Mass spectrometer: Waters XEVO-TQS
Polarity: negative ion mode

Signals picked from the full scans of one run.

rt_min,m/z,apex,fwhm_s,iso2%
2.87,236.873,3.0e6,29,-
2.87,157.039,2.6e6,21,-
2.87,255.310,2.0e6,32,-
2.87,233.800,1.9e6,24,-
2.87,282.902,1.9e6,34,-
2.87,127.781,1.6e6,55,-
2.87,238.921,1.5e6,21,-
2.87,315.103,1.3e6,32,-
2.87,234.120,1.2e6,21,-
2.87,301.531,1.1e6,16,-
2.92,135.015,4.0e6,26,-
2.92,201.342,3.4e6,29,-
2.92,233.352,3.4e6,29,-
2.92,134.695,3.0e6,37,-
2.92,298.970,2.6e6,24,-
2.92,200.509,2.4e6,29,-
2.92,132.518,2.4e6,40,-
2.92,136.936,1.8e6,51,-
2.92,233.864,1.6e6,26,-
2.92,232.327,1.6e6,21,-
2.92,201.918,1.4e6,24,-
2.92,218.243,1.3e6,26,-
2.92,218.883,1.2e6,21,-
2.92,137.064,1.2e6,32,-
2.96,299.162,4.2e6,11,-
2.96,233.288,4.1e6,34,-
2.96,298.586,3.9e6,13,-
2.96,132.966,3.7e6,34,-
2.96,132.710,3.6e6,29,-
2.96,135.143,3.5e6,16,-
2.96,225.861,3.4e6,34,-
2.96,201.214,3.4e6,21,-
2.96,298.842,3.3e6,34,-
2.96,299.098,3.2e6,16,-
2.96,132.902,3.1e6,26,-
2.96,132.454,3.1e6,13,-
2.96,132.838,3.0e6,32,-
2.96,132.582,2.9e6,26,-
2.96,232.391,2.7e6,18,-
2.96,201.278,2.6e6,26,-
